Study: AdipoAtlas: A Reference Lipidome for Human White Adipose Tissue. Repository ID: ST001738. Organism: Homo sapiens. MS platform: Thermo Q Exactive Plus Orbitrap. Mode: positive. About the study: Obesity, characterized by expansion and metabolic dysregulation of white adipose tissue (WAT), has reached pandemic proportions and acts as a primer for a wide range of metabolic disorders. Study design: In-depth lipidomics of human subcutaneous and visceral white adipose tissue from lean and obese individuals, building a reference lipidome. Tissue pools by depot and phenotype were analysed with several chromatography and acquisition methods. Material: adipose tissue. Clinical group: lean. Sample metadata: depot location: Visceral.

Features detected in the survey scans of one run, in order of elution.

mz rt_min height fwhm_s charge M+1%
452.322 3.56 9.9e5 13 1 25
305.168 3.57 1.0e6 11 - -
365.136 3.59 7.2e5 15 1 24
233.211 3.60 1.4e6 11 - -
411.258 3.61 8.0e5 12 - -
163.075 3.62 3.6e6 14 1 12
343.154 3.62 2.9e6 13 1 21
360.180 3.62 1.6e6 14 1 24
119.086 3.64 7.7e5 13 1 11
284.222 3.70 9.9e5 11 1 20
309.206 3.70 1.9e6 12 - -
100.076 3.75 4.9e6 44 - -
155.047 3.76 2.7e6 11 1 5
158.027 3.79 3.5e6 4 - -
516.259 3.79 7.2e5 11 1 29
214.095 3.79 5.8e5 37 - -
200.201 3.82 4.1e6 11 - -
528.411 3.83 8.7e5 16 1 27
572.437 3.83 7.0e5 17 1 32
291.253 3.84 1.7e6 17 - -
484.384 3.84 1.1e6 18 1 24
335.279 3.84 6.0e5 15 - -
352.306 3.85 1.8e6 16 1 17
264.253 3.85 1.6e6 16 1 15
273.221 3.85 5.8e5 15 1 23
247.227 3.86 3.5e6 16 1 17
396.332 3.86 1.5e6 17 1 20
440.358 3.86 1.2e6 16 - -
158.027 3.87 4.6e6 11 - -
308.279 3.87 2.9e6 17 1 19
455.284 3.87 7.2e5 12 1 25
345.203 3.89 6.4e5 11 - -
323.222 3.90 2.6e6 11 1 22
286.238 3.91 6.9e5 13 - -
102.092 3.92 1.8e6 111 - -
305.211 3.92 1.6e6 11 - -
289.216 3.92 1.4e6 11 1 22
313.143 3.92 9.6e5 11 1 22
308.256 3.96 5.4e6 12 1 18
268.263 3.96 3.9e6 13 - -
269.247 3.96 1.4e6 12 - -
269.267 3.99 6.6e5 12 - -
618.068 4.01 6.6e5 21 - -
100.076 4.02 4.5e6 5 - -
617.734 4.03 7.3e5 18 - -
223.096 4.04 1.2e6 7 - -
589.052 4.04 7.6e5 23 - -
499.310 4.04 7.2e5 11 - -
573.708 4.05 2.1e6 23 3 88
588.382 4.05 1.5e6 17 - -
209.081 4.05 1.2e6 4 - -
603.058 4.05 1.1e6 23 3 116
741.479 4.08 3.7e6 21 - -
785.505 4.08 1.8e6 16 - -
545.026 4.08 1.4e6 22 - -
748.468 4.08 5.8e5 19 2 71
559.032 4.08 2.5e6 21 3 96
807.518 4.08 1.0e6 19 2 72
167.034 4.08 1.0e6 4 - -
763.993 4.09 2.2e6 17 2 48
223.096 4.09 1.4e6 3 - -
588.717 4.09 1.4e6 21 - -
660.416 4.09 1.0e6 19 2 62
253.143 4.09 7.2e5 11 - -
158.027 4.10 4.8e6 8 - -
719.967 4.10 3.1e6 22 - -
742.482 4.10 1.2e6 22 - -
704.442 4.10 6.8e5 24 - -
251.200 4.10 6.6e5 10 1 19
682.429 4.11 8.0e5 18 1 41
594.879 4.11 6.1e5 18 2 49
786.006 4.12 1.4e6 18 1 23
697.954 4.13 3.4e6 20 1 18
529.682 4.13 2.8e6 26 - -
515.006 4.13 2.0e6 24 1 21
279.166 4.13 1.3e6 10 - -
141.959 4.13 1.2e6 50 - -
515.675 4.13 8.8e5 8 3 46
616.390 4.13 8.8e5 20 - -
720.970 4.13 6.6e5 16 - -
223.096 4.14 1.6e6 4 - -
259.190 4.14 1.6e6 11 1 19
559.701 4.14 1.2e6 23 - -
303.148 4.14 6.4e5 5 - -
603.727 4.14 5.7e5 19 - -
653.426 4.15 5.2e6 20 2 61
209.081 4.15 5.1e6 6 - -
675.439 4.15 4.8e6 20 2 70
719.466 4.15 4.6e6 19 1 38
100.076 4.15 4.6e6 4 - -
741.980 4.15 3.2e6 19 1 16
763.492 4.15 2.9e6 20 - -
587.387 4.15 2.7e6 21 2 76
190.050 4.15 2.6e6 11 - -
632.417 4.15 1.2e6 17 - -
330.264 4.15 8.3e5 11 - -
616.892 4.15 6.6e5 16 - -
829.531 4.15 5.9e5 19 2 82
697.452 4.16 4.9e6 21 1 32
544.357 4.16 2.6e6 26 3 94
530.016 4.16 2.2e6 25 3 52
515.341 4.16 1.9e6 24 - -
324.217 4.16 1.6e6 10 1 20
638.403 4.16 9.5e5 21 2 95
786.508 4.16 6.2e5 18 - -
158.027 4.17 4.2e6 4 - -
631.413 4.17 3.8e6 22 2 73
609.400 4.17 3.2e6 21 2 70
572.364 4.17 9.8e5 12 2 53
550.351 4.17 8.1e5 17 2 56
485.990 4.17 6.4e5 5 - -
214.084 4.17 6.2e5 9 - -
100.076 4.18 5.2e6 2 - -
191.070 4.18 3.5e6 10 1 14
121.029 4.18 2.1e6 9 1 9
167.034 4.18 1.7e6 9 1 10
342.167 4.18 1.0e6 12 - -
594.377 4.18 9.0e5 17 - -
103.956 4.19 1.2e6 223 - -
265.143 4.19 7.3e5 11 1 26
579.293 4.20 5.2e6 9 1 33
279.167 4.20 1.7e6 8 1 17
500.331 4.20 1.3e6 19 3 84
205.091 4.20 5.8e5 10 - -
149.026 4.21 1.4e6 10 1 14
565.876 4.21 1.4e6 19 2 35
485.655 4.21 6.7e5 12 - -
209.081 4.21 3.7e6 4 - -
273.185 4.21 2.4e6 11 1 23
381.367 4.22 2.9e6 12 1 24
528.338 4.22 8.4e5 20 - -
521.850 4.22 7.3e5 19 - -
565.374 4.23 2.1e6 21 1 23
279.152 4.23 1.3e6 11 - -
279.168 4.24 1.3e6 4 - -
279.153 4.24 9.0e5 3 - -
543.361 4.25 1.8e6 18 2 58
499.335 4.26 1.1e6 18 2 50
521.348 4.26 1.0e6 21 - -
214.095 4.27 5.7e5 13 - -
477.322 4.30 6.2e5 19 - -
588.391 4.30 5.7e5 11 - -
361.222 4.31 5.7e5 10 - -
286.238 4.33 7.6e5 11 - -
399.251 4.35 2.6e6 11 1 19
718.531 4.36 5.8e5 25 - -
298.347 4.37 7.1e5 14 - -
323.222 4.37 6.5e5 11 - -
338.230 4.42 9.9e5 10 - -
434.322 4.42 6.7e5 24 - -
359.988 4.42 6.4e5 10 - -
261.242 4.42 5.7e5 32 1 22
316.248 4.43 1.0e6 10 1 18
214.085 4.43 6.2e5 7 - -
158.027 4.46 5.2e6 40 - -
247.227 4.46 4.4e6 11 1 15
264.253 4.46 1.8e6 11 - -
214.084 4.46 6.2e5 22 - -
390.295 4.46 5.7e5 23 - -
291.253 4.46 6.6e5 11 1 21
100.076 4.47 4.8e6 4 - -
412.309 4.47 6.8e5 23 - -
310.272 4.49 5.8e6 11 1 19
674.505 4.51 7.2e5 23 - -
146.980 4.56 4.2e6 46 - -
630.479 4.57 1.0e6 22 - -
542.426 4.59 1.3e6 23 1 33
330.264 4.59 2.1e6 10 1 19
454.374 4.59 1.8e6 21 - -
283.149 4.59 1.7e6 10 1 13
498.400 4.59 1.6e6 21 1 29
586.452 4.59 1.2e6 21 1 33
352.246 4.59 1.2e6 9 - -
494.324 4.59 9.4e5 19 1 29
310.238 4.62 4.3e6 8 1 18
305.268 4.63 6.1e5 23 - -
214.095 4.65 6.6e5 15 - -
107.050 4.65 6.6e5 7 - -
366.321 4.67 1.5e6 22 - -
322.295 4.67 1.0e6 23 1 19
578.382 4.70 8.1e5 12 1 27
556.369 4.71 1.4e6 12 2 57
410.347 4.72 1.8e6 23 - -
534.356 4.72 2.4e6 13 2 54
512.343 4.73 3.4e6 13 2 59
214.095 4.76 6.0e5 19 - -
468.317 4.78 5.7e6 12 2 49
490.330 4.78 5.3e6 11 2 47
329.211 4.78 2.0e6 9 1 22
102.092 4.78 2.2e6 39 - -
918.599 4.78 7.6e5 9 1 53
446.303 4.80 5.2e6 12 2 48
469.320 4.80 8.2e5 12 - -
269.190 4.80 6.7e5 10 - -
874.573 4.81 1.3e6 10 1 45
424.097 4.81 1.2e6 10 - -
172.115 4.83 3.3e6 10 1 11
116.053 4.83 5.7e5 10 - -
424.290 4.84 3.3e6 11 2 42
786.520 4.84 2.8e6 11 1 37
830.546 4.84 2.1e6 10 1 47
383.070 4.84 1.8e6 11 1 18
301.216 4.84 1.8e6 9 1 22
402.277 4.84 1.1e6 10 - -
514.359 4.84 9.9e5 10 2 62
463.342 4.84 6.0e5 8 1 21
341.211 4.84 5.7e5 9 1 27
426.095 4.84 5.7e5 10 - -
742.494 4.85 2.7e6 11 1 40
492.345 4.85 1.7e6 10 2 56
441.329 4.85 6.3e5 12 2 60
214.084 4.87 7.2e5 13 - -
300.280 4.87 6.6e5 7 - -
470.332 4.90 2.5e6 11 2 58
698.468 4.90 2.4e6 12 1 37
448.319 4.91 3.3e6 11 2 46
610.416 4.91 1.4e6 12 - -
426.306 4.92 3.5e6 10 2 45
654.442 4.92 1.9e6 11 1 39
566.390 4.92 7.8e5 11 1 33
114.092 4.93 1.3e6 146 - -
834.578 4.93 9.9e5 10 1 44
419.316 4.93 6.7e5 13 - -
300.299 4.95 5.8e5 10 1 17
404.293 4.96 1.8e6 10 2 45
324.278 4.96 8.0e5 12 - -
746.525 4.97 3.1e6 10 1 34
790.552 4.97 2.1e6 9 1 38
102.092 4.97 2.1e6 98 - -
403.238 4.97 1.2e6 15 1 21
584.400 4.97 1.0e6 10 1 29
628.426 4.97 7.1e5 9 1 35
480.335 4.97 7.0e5 13 - -
502.348 4.97 6.5e5 11 - -
332.331 5.00 4.9e6 11 - -
540.374 5.01 1.4e6 11 1 31
702.499 5.03 3.3e6 11 1 39
333.334 5.03 1.3e6 11 - -
458.322 5.03 7.9e5 13 - -
158.027 5.04 5.8e6 12 - -
149.023 5.04 1.7e6 96 - -
103.956 5.04 1.1e6 45 - -
214.095 5.04 7.0e5 7 - -
658.473 5.05 3.5e6 10 1 33
544.340 5.05 2.3e6 13 1 31
496.348 5.05 1.2e6 11 1 24
100.076 5.06 5.3e6 70 - -
452.322 5.07 2.5e6 11 1 25
364.269 5.07 8.6e5 10 - -
614.447 5.08 3.8e6 10 1 32
408.295 5.08 2.0e6 10 1 22
369.225 5.08 7.4e5 10 1 19
556.442 5.08 6.6e5 18 1 33
436.309 5.08 6.2e5 13 1 20
600.468 5.08 5.8e5 16 1 32
512.416 5.10 8.8e5 16 1 28
570.421 5.11 4.3e6 10 1 31
214.084 5.11 7.2e5 7 - -
526.395 5.14 5.4e6 10 1 31
372.274 5.14 9.8e5 10 - -
468.389 5.14 8.3e5 20 1 28
125.986 5.15 1.3e6 109 - -
426.218 5.15 5.9e5 9 - -
424.363 5.17 8.8e5 21 - -
441.188 5.17 6.0e5 9 1 24
403.232 5.18 3.7e6 9 1 23
425.214 5.19 2.4e6 9 - -
542.322 5.19 5.8e5 12 1 35
104.107 5.20 1.9e6 16 1 7
678.478 5.21 6.8e5 13 1 36
380.337 5.23 7.9e5 27 - -
214.084 5.23 6.8e5 16 - -
219.174 5.23 6.5e5 10 1 22
214.095 5.23 6.1e5 5 - -
377.290 5.24 2.0e6 10 1 22
634.452 5.24 8.3e5 12 - -
336.311 5.27 6.9e5 22 - -
307.267 5.27 5.9e5 10 - -
355.245 5.28 1.3e6 9 1 20
590.426 5.28 1.0e6 13 1 37
358.259 5.28 7.6e5 10 - -
333.263 5.29 4.2e6 10 1 20
290.241 5.29 1.0e6 9 - -
306.264 5.30 3.3e6 10 - -
327.193 5.31 6.2e5 10 1 20
546.400 5.33 1.5e6 11 1 31
228.232 5.33 6.3e5 12 - -
502.374 5.35 1.6e6 12 1 29
324.253 5.35 1.5e6 8 1 21
272.258 5.36 1.1e6 10 1 18
275.258 5.37 6.3e5 26 - -
214.084 5.37 6.2e5 7 - -
458.347 5.38 1.7e6 12 1 27
214.084 5.41 7.2e5 6 - -
598.061 5.41 6.1e5 21 - -
271.206 5.42 9.0e5 9 1 21
261.242 5.43 2.1e6 9 1 18
278.269 5.43 1.1e6 10 - -
326.269 5.44 1.3e6 13 1 21
414.321 5.45 1.8e6 13 1 24
172.097 5.46 9.9e5 9 - -
370.295 5.47 2.1e6 12 1 25
214.095 5.47 6.0e5 20 - -
372.274 5.48 2.1e6 9 - -
568.376 5.48 1.2e6 20 3 76
394.256 5.48 7.6e5 9 1 23
597.727 5.48 6.4e5 22 - -
583.051 5.49 7.8e5 22 3 97
278.248 5.52 1.9e6 9 1 19
554.035 5.52 1.1e6 23 3 50
214.084 5.52 5.8e5 11 - -
755.494 5.53 1.3e6 19 - -
777.507 5.53 1.1e6 18 2 73
799.521 5.54 5.8e5 19 2 85
553.701 5.55 1.4e6 22 - -
569.045 5.56 5.7e5 18 - -
755.996 5.59 1.2e6 20 1 15
539.025 5.59 1.0e6 24 1 20
524.684 5.61 7.6e5 21 - -
733.481 5.61 1.7e6 21 2 75
539.360 5.61 9.7e5 24 - -
310.274 5.62 1.9e6 10 1 24
689.957 5.62 1.2e6 21 - -
350.266 5.64 2.2e6 10 1 23
711.970 5.64 1.3e6 23 - -
509.675 5.64 6.2e5 16 1 17
284.331 5.64 5.9e5 11 1 21
214.084 5.67 6.5e5 7 - -
524.350 5.68 8.4e5 19 1 15
711.468 5.69 1.7e6 23 - -
689.455 5.70 1.7e6 21 1 39
214.084 5.71 7.4e5 10 - -
667.442 5.73 1.7e6 20 2 70
554.390 5.73 6.0e5 9 - -
100.076 5.74 5.1e6 32 - -
146.980 5.74 4.6e6 71 - -
601.403 5.74 1.1e6 20 - -
645.429 5.74 1.4e6 22 2 71
623.416 5.74 1.2e6 21 2 67
228.232 5.76 1.4e6 10 1 18
510.364 5.78 8.9e5 9 - -
311.294 5.79 7.9e5 10 - -
298.347 5.80 2.1e6 12 1 20
304.300 5.81 5.8e6 11 1 22
557.377 5.81 7.1e5 19 2 55
214.095 5.85 6.5e5 27 - -
496.340 5.86 4.7e6 14 1 27
579.390 5.86 7.8e5 19 1 27
601.905 5.86 7.6e5 18 1 13
466.338 5.87 1.2e6 9 1 24
214.084 5.88 6.8e5 13 - -
220.935 5.94 8.0e5 74 - -
422.311 5.95 1.3e6 9 - -
314.305 5.95 8.9e5 10 1 21
694.404 5.96 8.9e5 9 1 39
336.287 5.98 6.0e5 11 1 21
394.353 6.00 1.2e6 31 1 24
650.378 6.01 1.9e6 10 1 36
289.252 6.02 1.4e6 9 1 22
214.095 6.02 7.2e5 17 - -
329.245 6.04 8.6e5 9 1 23
400.342 6.06 2.7e6 12 1 26
482.405 6.06 7.8e5 31 1 29
606.352 6.06 3.3e6 9 1 32
289.274 6.07 1.5e6 54 - -
228.232 6.07 1.2e6 10 1 21
214.084 6.07 6.8e5 6 - -
214.084 6.08 7.3e5 15 - -
378.285 6.10 1.3e6 9 1 22
350.326 6.11 1.3e6 33 1 20
438.379 6.11 1.0e6 33 1 27
562.326 6.12 4.6e6 9 1 29
254.248 6.16 1.2e6 11 1 19
551.381 6.16 6.0e5 13 1 32
518.300 6.17 5.1e6 9 1 22
333.300 6.17 5.7e5 30 - -
214.084 6.19 7.4e5 6 - -
372.347 6.19 5.6e5 11 1 28
308.258 6.19 2.4e6 10 1 23
512.416 6.19 9.0e5 10 1 32
275.258 6.19 7.1e5 16 1 20
330.240 6.20 7.2e5 9 1 24
214.095 6.20 6.5e5 3 - -
104.107 6.21 4.6e6 4 - -
273.221 6.21 7.5e5 13 1 24
474.273 6.23 3.2e6 9 - -
570.385 6.23 7.4e5 10 2 57
334.259 6.25 1.2e6 8 1 20
468.389 6.25 1.5e6 9 1 26
548.372 6.25 1.1e6 11 - -
498.346 6.27 1.4e6 13 - -
306.300 6.27 1.4e6 54 - -
548.873 6.28 6.9e5 10 2 38
424.363 6.29 2.3e6 10 1 24
430.247 6.30 1.4e6 8 1 9
518.322 6.31 4.4e6 12 1 27
214.084 6.31 6.0e5 10 - -
526.359 6.31 1.6e6 10 2 59
214.084 6.31 7.2e5 15 - -
330.300 6.33 2.9e6 10 - -
